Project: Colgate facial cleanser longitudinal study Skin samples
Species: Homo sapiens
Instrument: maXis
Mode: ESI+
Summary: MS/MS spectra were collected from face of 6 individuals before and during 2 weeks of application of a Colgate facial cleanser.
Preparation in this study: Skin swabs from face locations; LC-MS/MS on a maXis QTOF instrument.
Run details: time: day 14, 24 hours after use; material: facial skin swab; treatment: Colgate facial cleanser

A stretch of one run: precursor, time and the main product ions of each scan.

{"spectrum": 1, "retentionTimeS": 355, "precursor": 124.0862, "ions": [[123.091,280],[123.121,368],[124.039,222],[124.086,1000]]}

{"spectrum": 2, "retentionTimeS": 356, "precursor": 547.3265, "ions": [[125.137,91],[133.086,400],[177.111,203],[195.121,176],[280.225,95],[283.170,88],[289.177,99],[301.296,115],[347.176,91],[407.338,431],[408.336,234],[447.300,111],[451.361,325],[451.532,96],[452.352,89],[468.386,1000],[469.391,237],[528.317,109]]}

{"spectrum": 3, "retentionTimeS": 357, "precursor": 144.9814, "ions": [[121.967,1000],[131.964,149],[144.980,605]]}

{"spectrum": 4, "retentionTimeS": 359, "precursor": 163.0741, "ions": [[105.033,420],[161.151,93],[163.073,1000]]}

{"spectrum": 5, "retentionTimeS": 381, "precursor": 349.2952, "ions": [[133.086,90],[134.089,139],[155.178,124],[171.114,55],[177.110,73],[195.124,502],[196.118,66],[196.203,69],[200.208,45],[235.084,43],[269.194,86],[285.224,60],[287.261,77],[303.190,57],[304.184,45],[309.230,41],[347.253,45],[349.299,1000]]}

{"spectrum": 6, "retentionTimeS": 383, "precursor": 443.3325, "ions": [[105.068,55],[118.087,68],[152.008,68],[165.131,60],[183.098,68],[187.030,72],[190.159,53],[213.161,78],[245.157,48],[275.235,46],[295.257,40],[305.157,40],[310.280,46],[313.218,50],[321.138,52],[324.324,131],[424.323,50],[443.332,1000]]}

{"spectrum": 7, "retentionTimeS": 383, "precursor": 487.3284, "ions": [[101.061,209],[119.083,162],[139.077,178],[147.113,171],[191.138,146],[193.085,203],[221.135,222],[228.246,159],[257.151,133],[270.232,241],[309.138,187],[331.236,136],[347.320,159],[371.237,162],[404.153,171],[485.276,168],[485.336,403],[487.330,1000]]}

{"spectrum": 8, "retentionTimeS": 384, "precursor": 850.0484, "ions": [[93.071,54],[194.075,57],[199.114,59],[219.141,63],[339.935,67],[387.240,71],[427.376,61],[431.947,76],[543.952,96],[545.284,54],[546.278,60],[563.978,55],[583.972,106],[676.969,98],[807.995,1000],[809.005,249],[848.479,60],[850.043,442]]}

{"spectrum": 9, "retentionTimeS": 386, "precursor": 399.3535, "ions": [[85.025,125],[129.052,96],[133.059,93],[135.076,148],[147.080,61],[163.074,118],[199.063,50],[219.205,82],[272.153,77],[283.259,405],[284.259,91],[296.291,1000],[297.299,259],[361.194,68],[368.283,123],[395.721,52],[397.260,52],[397.283,95]]}

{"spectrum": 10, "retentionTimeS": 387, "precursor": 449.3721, "ions": [[126.047,77],[135.081,60],[143.144,66],[168.135,78],[226.080,50],[303.249,77],[307.164,65],[343.228,50],[346.304,124],[348.330,68],[355.234,57],[361.227,52],[369.302,125],[370.294,89],[371.309,73],[391.361,73],[392.368,97],[449.366,1000]]}

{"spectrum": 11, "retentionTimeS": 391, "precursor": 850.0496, "ions": [[319.936,87],[325.268,51],[359.942,64],[405.221,43],[431.949,35],[432.946,32],[466.319,31],[471.247,99],[543.957,61],[655.975,63],[675.980,95],[676.985,37],[751.523,99],[752.517,40],[808.002,1000],[809.010,194],[847.613,53],[850.053,368]]}

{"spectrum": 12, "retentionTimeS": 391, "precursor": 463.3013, "ions": [[85.100,63],[99.039,59],[139.108,57],[154.124,57],[155.104,57],[159.082,78],[177.117,69],[179.142,62],[187.110,68],[189.110,76],[325.269,1000],[326.280,98],[327.284,102],[341.243,82],[383.314,91],[405.227,285],[458.227,61],[463.303,543]]}

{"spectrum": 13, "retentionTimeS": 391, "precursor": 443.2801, "ions": [[89.061,153],[107.069,828],[133.087,185],[149.096,90],[151.094,89],[187.027,628],[191.182,171],[209.194,156],[221.134,89],[303.290,1000],[304.292,150],[315.181,151],[324.329,92],[347.316,201],[383.243,575],[384.254,182],[385.258,114],[427.374,154]]}

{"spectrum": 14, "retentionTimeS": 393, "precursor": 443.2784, "ions": [[107.070,1000],[108.070,61],[133.085,72],[151.097,59],[187.026,411],[191.179,44],[205.034,85],[209.194,64],[210.191,43],[227.200,89],[303.287,812],[304.293,53],[347.313,207],[363.318,58],[364.349,86],[383.241,327],[384.253,94],[385.238,67]]}

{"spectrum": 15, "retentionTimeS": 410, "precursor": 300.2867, "ions": [[90.089,65],[162.133,50],[181.157,37],[209.188,60],[211.203,36],[225.182,63],[235.241,36],[241.210,59],[242.213,44],[245.220,48],[263.232,76],[265.242,44],[268.263,674],[269.267,250],[281.249,66],[282.250,51],[284.267,38],[300.286,1000]]}

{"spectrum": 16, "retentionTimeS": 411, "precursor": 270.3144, "ions": [[97.097,26],[101.098,43],[109.096,36],[110.103,27],[111.119,44],[139.111,27],[165.124,35],[187.149,39],[193.189,44],[205.201,53],[211.202,52],[219.209,26],[229.216,113],[237.223,35],[247.225,93],[248.241,29],[249.096,36],[270.312,1000]]}

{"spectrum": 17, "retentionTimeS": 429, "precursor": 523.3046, "ions": [[383.312,1000],[384.315,304],[385.314,28],[441.352,41],[463.271,630],[464.269,143],[465.269,106],[521.355,43]]}

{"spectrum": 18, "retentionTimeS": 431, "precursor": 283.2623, "ions": [[97.102,208],[107.089,118],[109.100,143],[123.119,104],[125.058,112],[125.099,124],[135.115,153],[141.131,175],[163.111,116],[163.153,108],[209.078,140],[219.214,473],[220.216,187],[225.221,102],[237.223,1000],[243.233,318],[244.237,222],[265.266,104]]}

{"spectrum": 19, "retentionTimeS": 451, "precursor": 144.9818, "ions": [[103.953,236],[121.964,1000],[131.964,49],[144.981,952]]}

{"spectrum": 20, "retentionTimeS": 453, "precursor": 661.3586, "ions": [[89.058,51],[133.080,28],[177.113,44],[188.104,35],[189.165,34],[245.086,29],[335.250,54],[337.104,52],[351.218,29],[371.234,51],[541.399,27],[581.460,91],[582.454,31],[582.476,37],[583.463,29],[658.437,42],[659.455,65],[661.353,1000]]}

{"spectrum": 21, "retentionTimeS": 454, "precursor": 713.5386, "ions": [[89.061,163],[117.088,49],[133.085,303],[177.110,353],[211.237,66],[221.139,99],[265.157,70],[283.175,60],[283.260,175],[299.294,134],[309.190,86],[327.204,65],[343.318,119],[397.235,113],[503.311,118],[504.302,56],[711.469,51],[713.533,1000]]}

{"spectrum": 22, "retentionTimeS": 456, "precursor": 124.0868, "ions": [[123.963,177],[124.086,1000],[124.177,12]]}

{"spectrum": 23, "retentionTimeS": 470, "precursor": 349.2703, "ions": [[149.121,35],[189.135,27],[250.130,29],[303.146,34],[347.191,21],[347.264,62],[349.270,1000]]}

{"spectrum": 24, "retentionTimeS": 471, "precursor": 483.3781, "ions": [[109.099,19],[125.095,16],[177.109,14],[179.109,19],[195.090,13],[203.037,17],[207.101,18],[261.176,15],[284.244,12],[292.238,14],[297.260,17],[425.321,22],[458.225,15],[465.378,12],[465.405,16],[480.349,22],[481.361,553],[483.375,1000]]}

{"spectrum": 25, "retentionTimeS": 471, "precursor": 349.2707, "ions": [[87.043,52],[111.114,43],[113.092,45],[189.162,9],[197.133,24],[240.242,26],[287.269,37],[291.120,43],[291.238,31],[295.064,34],[305.244,19],[333.318,48],[343.235,22],[345.234,19],[347.252,64],[347.300,8],[349.267,1000]]}

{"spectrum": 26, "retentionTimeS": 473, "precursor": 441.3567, "ions": [[95.047,30],[109.100,35],[111.117,36],[121.106,34],[127.113,41],[174.155,27],[175.150,42],[191.173,40],[203.174,51],[215.182,40],[229.193,42],[315.258,30],[395.315,30],[423.357,49],[425.372,76],[439.314,82],[439.345,54],[441.354,1000]]}

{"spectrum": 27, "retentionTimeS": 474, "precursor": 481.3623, "ions": [[85.026,24],[141.131,30],[149.129,44],[177.172,24],[189.076,38],[189.097,25],[191.104,27],[193.152,22],[195.113,33],[239.132,37],[260.170,32],[284.260,40],[296.187,23],[393.238,30],[463.368,46],[479.288,32],[479.351,65],[481.365,1000]]}

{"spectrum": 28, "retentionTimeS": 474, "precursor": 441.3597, "ions": [[95.088,68],[97.099,81],[107.085,65],[109.101,216],[115.109,57],[147.118,69],[171.123,70],[183.114,65],[189.161,68],[191.180,112],[199.147,127],[205.192,80],[387.321,65],[423.362,58],[424.359,60],[439.323,83],[439.349,118],[441.354,1000]]}

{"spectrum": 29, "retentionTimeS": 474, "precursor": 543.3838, "ions": [[101.059,25],[160.126,37],[199.148,29],[200.165,29],[239.145,43],[241.106,28],[244.122,24],[270.137,24],[271.262,43],[313.271,28],[463.333,29],[463.402,47],[464.410,52],[484.369,23],[509.380,23],[540.441,43],[541.396,37],[543.382,1000]]}

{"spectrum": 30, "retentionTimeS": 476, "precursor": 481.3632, "ions": [[169.096,74],[187.100,69],[193.120,45],[195.110,53],[200.193,51],[208.098,50],[209.111,46],[242.216,65],[262.248,75],[266.247,63],[280.260,204],[283.228,52],[325.269,46],[437.353,45],[439.316,66],[462.433,151],[479.350,165],[481.363,1000]]}
